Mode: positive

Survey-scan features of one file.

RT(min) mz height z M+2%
4.86 1256.247 1.3e1 - -
4.87 1594.359 4.7e1 1 59
4.87 1541.446 4.6e1 - -
4.87 155.002 2.8e1 - -
4.87 799.676 1.3e1 - -
4.88 770.224 4.1e1 - -
4.88 797.685 3.6e1 - -
4.88 414.072 1.3e1 - -
4.89 774.871 3.5e1 - -
4.89 413.578 1.4e1 - -
4.89 112.023 1.0e1 - -
4.93 130.972 3.4e1 - -
4.93 128.956 3.4e1 - -
4.94 225.087 3.0e1 - -
4.94 185.995 1.3e1 - -
4.94 597.303 1.0e1 - -
4.95 186.964 2.6e1 - -
4.95 112.018 1.2e1 - -
4.95 102.015 1.0e1 - -
4.95 115.966 7.7e0 - -
4.96 273.178 1.9e1 - -
4.98 802.226 3.1e1 - -
4.98 139.964 9.1e0 - -
4.99 787.215 1.0e1 - -
5.00 672.215 2.2e1 - -
5.00 100.018 6.1e0 - -
5.02 130.971 3.3e1 - -
5.03 565.161 4.2e1 - -
5.03 493.141 2.5e1 - -
5.03 661.191 2.0e1 - -
5.03 142.972 1.2e1 - -
5.03 111.522 7.9e0 - -
5.04 569.318 3.3e1 - -
5.04 625.296 1.5e1 - -
5.05 738.133 2.2e1 - -
5.05 757.201 1.0e1 - -
5.07 657.186 6.1e0 - -
5.07 100.516 8.1e0 - -
5.08 112.016 1.8e1 - -
5.09 347.087 3.1e1 - -
5.10 447.189 3.1e1 - -
5.10 110.023 1.5e1 - -
5.11 201.017 2.0e1 - -
5.11 111.990 2.0e1 - -
5.11 158.003 7.6e0 - -
5.12 318.039 2.5e1 - -
5.12 155.007 3.4e1 - -
5.13 102.096 2.7e1 - -
5.14 114.973 8.1e0 - -
5.15 594.278 3.0e1 - -
5.17 186.967 2.6e1 - -
5.18 552.280 7.1e0 - -
5.18 185.988 1.4e1 - -
5.18 169.985 1.2e1 - -
5.18 115.969 1.1e1 - -
5.19 655.192 2.7e1 - -
5.20 477.290 1.8e1 - -
5.20 112.022 1.3e1 - -
5.20 509.147 1.2e1 - -
5.20 656.211 1.0e1 - -
5.21 100.513 7.8e0 - -
5.21 478.303 6.1e0 - -
5.22 158.005 1.9e1 - -
5.22 786.233 1.0e1 - -
5.23 209.161 4.6e1 - -
5.23 452.009 1.4e1 - -
5.23 114.976 9.1e0 - -
5.23 128.956 3.6e1 - -
5.23 105.038 2.2e1 - -
5.23 401.164 2.1e1 - -
5.23 111.994 1.3e1 - -
5.24 550.254 1.4e1 - -
5.24 785.186 1.0e1 - -
5.25 241.897 6.1e0 - -
5.26 155.004 3.2e1 - -
5.26 182.989 2.3e1 - -
5.27 115.973 1.2e1 - -
5.27 142.964 8.1e0 - -
5.28 102.092 2.1e1 - -
5.29 525.139 4.4e1 1 -
5.29 112.018 1.4e1 - -
5.29 522.264 2.6e1 - -
5.29 330.087 1.6e1 - -
5.29 1478.392 1.6e1 - -
5.30 1530.332 4.5e1 1 -
5.30 469.062 1.7e1 - -
5.30 1024.210 8.9e0 - -
5.31 592.067 4.7e1 - -
5.31 590.093 2.6e1 - -
5.31 1500.354 1.8e1 - -
5.31 115.966 1.1e1 - -
5.33 466.150 2.1e1 - -
5.34 301.083 3.5e1 - -
5.34 102.098 2.2e1 - -
5.35 191.151 3.4e1 - -
5.35 195.147 3.1e1 - -
5.35 393.198 2.1e1 - -
5.37 130.970 3.5e1 - -
5.39 509.130 6.1e0 - -
5.40 155.004 3.3e1 - -
5.40 102.094 2.2e1 - -
5.40 520.249 1.8e1 - -
5.40 114.973 9.7e0 - -
5.41 142.967 1.3e1 - -
5.41 158.013 1.1e1 - -
5.42 128.956 3.8e1 - -
5.42 201.014 2.4e1 - -
5.43 112.022 2.3e1 - -
5.44 182.982 2.3e1 - -
5.45 145.934 1.0e1 - -
5.45 719.222 4.2e1 - -
5.45 130.972 3.6e1 - -
5.45 185.991 1.4e1 - -
5.45 185.024 5.9e0 - -
5.46 100.512 1.4e1 - -
5.46 130.013 7.1e0 - -
5.48 149.962 6.1e0 - -
5.49 115.968 1.3e1 - -
5.49 100.013 6.1e0 - -
5.51 746.193 1.9e1 - -
5.51 331.090 4.1e1 - -
5.51 834.252 9.1e0 - -
5.52 759.235 3.7e1 - -
5.52 186.965 2.4e1 - -
5.53 772.217 3.5e1 - -
5.53 714.221 3.3e1 - -
5.53 671.216 2.1e1 - -
5.53 172.000 9.1e0 - -
5.53 589.183 5.7e0 - -
5.54 736.224 2.1e1 - -
5.55 609.285 7.1e0 - -
5.56 716.209 2.3e1 - -
5.57 581.218 1.1e1 - -
5.57 667.227 8.1e0 - -
5.57 117.957 8.1e0 - -
5.58 793.212 1.0e1 - -
5.59 111.023 4.4e1 - -
5.59 201.017 2.0e1 - -
5.59 271.188 9.1e0 - -
5.60 130.971 3.6e1 - -
5.61 185.995 1.7e1 - -
5.62 128.957 4.5e1 - -
5.62 100.511 1.1e1 - -
5.62 138.988 6.1e0 - -
5.62 111.526 6.1e0 - -
5.63 186.961 2.6e1 - -
5.63 182.986 2.3e1 - -
5.63 158.007 1.1e1 - -
5.63 114.978 1.0e1 - -
5.64 102.095 2.8e1 - -
5.64 112.023 1.6e1 - -
5.65 599.317 2.8e1 - -
5.67 155.007 3.6e1 - -
5.67 111.991 1.7e1 - -
5.67 144.984 6.1e0 - -
5.67 804.220 1.1e1 - -
5.68 100.513 1.1e1 - -
5.68 743.259 1.0e1 - -
5.69 112.018 2.1e1 - -
5.69 117.963 7.1e0 - -
5.71 742.214 2.9e1 - -
5.71 139.998 5.6e0 - -
5.72 186.966 2.2e1 - -
5.72 285.176 1.9e1 - -
5.73 182.992 2.4e1 - -
5.73 158.006 9.5e0 - -
5.77 492.145 1.1e1 - -
5.78 172.005 1.1e1 - -
5.78 149.957 8.1e0 - -
5.78 451.260 1.1e1 - -
5.80 139.963 7.1e0 - -
5.80 130.015 6.1e0 - -
5.81 102.036 8.1e0 - -
5.82 468.242 1.5e1 - -
5.82 139.991 1.4e1 - -
5.83 102.098 2.6e1 - -
5.83 100.513 1.3e1 - -
5.84 556.170 9.1e0 - -
5.85 323.095 1.3e1 - -
5.87 227.034 1.6e1 - -
5.87 1310.243 8.3e0 - -
5.89 237.962 4.5e1 - -
5.89 329.993 4.4e1 - -
5.89 776.248 7.1e0 - -
5.90 121.033 1.7e1 - -
5.91 689.208 2.0e1 - -
5.91 112.023 1.7e1 - -
5.93 358.154 2.2e1 - -
5.96 182.991 2.0e1 - -
5.99 186.964 2.5e1 - -
6.05 158.008 1.3e1 - -
6.05 156.972 6.1e0 - -
6.06 659.212 4.7e1 - -
6.07 186.967 2.7e1 - -
6.08 110.021 2.2e1 - -
6.11 629.140 3.2e1 - -
6.11 182.986 3.2e1 - -
6.11 117.964 1.1e1 - -
6.13 777.210 8.1e0 - -
6.15 102.096 2.8e1 - -
6.16 211.132 7.1e0 - -
6.17 169.981 1.1e1 - -
6.18 159.969 8.1e0 - -
6.21 186.965 2.7e1 - -
6.22 114.974 1.3e1 - -
6.22 201.014 3.0e1 - -
6.24 557.178 3.4e1 - -
6.25 112.018 2.5e1 - -
6.26 316.172 1.2e1 - -
6.27 690.224 2.3e1 - -
6.27 182.992 2.3e1 - -
6.27 100.511 8.1e0 - -
6.28 171.997 1.0e1 - -
6.28 112.966 8.1e0 - -
6.29 179.148 4.5e1 - -
6.29 112.023 1.9e1 - -
6.30 161.136 2.1e1 - -
6.32 613.159 2.1e1 - -
6.32 145.938 1.3e1 - -
6.32 111.517 1.0e1 - -
6.33 669.186 4.2e1 - -
6.33 475.134 1.1e1 - -
6.34 159.965 7.1e0 - -
6.35 442.279 1.9e1 - -
6.35 114.968 6.1e0 - -
6.38 669.196 2.8e1 - -
6.38 806.215 1.4e1 - -
6.38 778.241 4.1e1 - -
6.38 810.290 3.1e1 - -
6.38 177.060 2.2e1 - -
6.38 818.217 1.5e1 - -
6.38 112.963 1.3e1 - -
6.38 780.262 8.1e0 - -
6.39 764.237 3.5e1 1 -
6.40 185.990 2.0e1 - -
6.40 159.972 1.0e1 - -
6.41 102.096 2.9e1 - -
6.41 100.510 1.0e1 - -
6.43 142.965 1.1e1 - -
6.43 479.149 1.1e1 - -
6.43 184.986 7.1e0 - -
6.44 115.966 1.7e1 - -
6.44 111.987 2.4e1 - -
6.47 100.513 1.5e1 - -
6.47 166.093 1.3e1 - -
6.48 895.290 7.1e0 - -
6.49 186.965 3.5e1 - -
6.49 130.975 2.8e1 - -
6.49 145.936 1.1e1 - -
6.51 172.002 1.5e1 - -
6.51 185.990 1.4e1 - -
6.52 169.986 2.0e1 - -
6.52 111.525 1.0e1 - -
6.54 155.006 3.7e1 - -
6.55 100.515 1.8e1 - -
6.55 241.902 1.0e1 - -
6.56 141.003 9.1e0 - -
6.58 100.511 1.1e1 - -
6.59 182.988 2.9e1 - -
6.60 102.093 2.2e1 - -
6.60 301.271 7.1e0 - -
6.60 115.965 1.4e1 - -
6.61 184.988 9.2e0 - -
6.63 156.970 9.1e0 - -
6.63 137.999 6.1e0 - -
6.64 258.894 8.1e0 - -
6.66 110.023 2.4e1 - -
6.66 149.956 8.1e0 - -
6.66 143.962 8.1e0 - -
6.66 111.519 8.1e0 - -
6.66 102.096 2.3e1 - -
6.66 102.024 6.8e0 - -
6.69 130.021 8.1e0 - -
6.69 117.941 8.1e0 - -
6.70 130.973 4.5e1 - -
6.71 111.985 2.2e1 - -
6.71 100.514 1.4e1 - -
6.71 549.320 7.1e0 - -
6.73 803.261 5.3e0 - -
6.74 142.971 1.6e1 - -
6.74 241.913 6.1e0 - -
6.75 115.971 1.6e1 - -
6.75 100.511 1.5e1 - -
6.76 128.957 4.7e1 - -
6.76 182.992 2.6e1 - -
6.76 140.970 6.1e0 - -
6.77 110.020 2.5e1 - -
6.77 112.963 1.3e1 - -
6.77 100.011 6.1e0 - -
6.77 117.964 8.1e0 - -
6.80 201.018 2.8e1 - -
6.86 112.021 3.9e1 - -
6.86 102.096 2.6e1 - -
6.86 117.962 6.1e0 - -
6.87 111.522 1.3e1 - -
6.87 113.018 7.1e0 - -
6.88 111.987 1.9e1 - -
6.91 600.186 6.1e0 - -
6.94 139.962 8.3e0 - -
6.97 599.317 3.9e1 - -
6.97 557.165 1.4e1 - -
6.98 600.332 1.4e1 - -
6.98 145.932 9.1e0 - -
6.99 143.969 1.3e1 - -
7.00 158.009 9.1e0 - -
7.00 102.038 7.1e0 - -
7.02 143.964 1.9e1 - -
7.02 115.970 1.6e1 - -
7.03 117.966 9.1e0 - -
7.04 601.327 1.0e1 - -
7.04 201.016 3.0e1 - -
7.04 110.023 2.5e1 - -
7.06 112.018 3.0e1 - -
7.06 169.987 1.6e1 - -
7.09 130.970 3.9e1 - -
7.09 155.004 3.7e1 - -
7.09 182.994 2.7e1 - -
7.09 186.965 2.4e1 - -
7.10 102.095 3.0e1 - -
7.12 384.161 3.5e1 - -
7.12 424.173 1.9e1 - -
7.13 257.197 4.1e1 - -
7.13 382.162 1.9e1 - -
7.13 135.120 1.7e1 - -
7.13 766.291 9.1e0 - -
7.14 692.387 1.7e1 - -
7.14 167.146 1.2e1 - -
7.14 107.090 1.1e1 - -
7.15 111.986 1.7e1 - -
7.15 693.380 1.1e1 - -
7.15 241.890 7.1e0 - -
7.15 155.007 3.7e1 - -
7.15 360.286 3.5e1 - -
7.15 177.139 1.9e1 - -
7.15 557.162 1.7e1 - -
7.15 258.198 8.1e0 - -
7.16 111.522 9.1e0 - -
7.17 497.167 2.5e1 - -
7.17 112.520 7.1e0 - -
7.18 142.972 1.3e1 - -
7.20 149.141 2.6e1 - -
7.20 143.966 1.4e1 - -
7.20 114.971 1.1e1 - -
7.20 662.302 8.7e0 - -
7.22 130.008 9.1e0 - -
7.23 133.101 6.1e0 - -
7.24 182.993 3.4e1 - -
7.26 185.991 2.6e1 - -
7.26 165.992 5.7e0 - -
7.27 130.971 3.8e1 - -
7.29 114.975 1.1e1 - -
7.29 113.020 1.1e1 - -
7.31 115.968 1.6e1 - -
7.32 159.971 1.1e1 - -
7.36 112.964 9.1e0 - -
7.36 184.980 8.3e0 - -
7.37 158.006 1.3e1 - -
7.37 127.038 1.1e1 - -
7.38 112.022 3.9e1 - -
7.38 155.003 3.6e1 - -
7.38 169.986 1.5e1 - -
7.38 102.037 1.1e1 - -
7.38 241.896 1.1e1 - -
7.38 258.900 8.1e0 - -
7.40 145.970 8.1e0 - -
7.42 130.973 4.0e1 - -
7.42 201.014 2.9e1 - -
7.42 100.513 1.9e1 - -
7.43 112.966 1.5e1 - -
7.43 153.019 6.1e0 - -
7.44 102.095 2.7e1 - -
7.44 111.990 2.2e1 - -
7.45 143.962 1.3e1 - -
7.47 100.014 9.1e0 - -
7.48 323.091 4.2e1 - -
7.48 238.075 2.0e1 - -
7.48 145.938 1.4e1 - -
7.48 158.018 9.1e0 - -
7.48 123.119 8.1e0 - -
7.48 110.522 5.9e0 - -
7.48 211.141 1.5e1 - -
7.48 117.967 9.1e0 - -
7.48 331.093 8.1e0 - -
7.49 147.120 3.9e1 - -
7.49 201.018 2.6e1 - -
7.50 112.020 3.1e1 - -
7.50 123.116 7.1e0 - -
7.51 105.076 9.1e0 - -
7.53 100.511 1.4e1 - -
7.53 407.184 1.1e1 - -
7.53 186.961 2.4e1 - -
7.53 597.302 9.1e0 - -
7.53 349.290 8.8e0 - -
7.54 159.123 4.5e1 - -
7.54 362.299 3.3e1 - -
7.54 720.408 1.7e1 - -
7.54 607.471 1.4e1 - -
7.54 107.086 9.0e0 - -
7.55 213.156 4.6e1 - -
7.55 369.212 3.0e1 - -
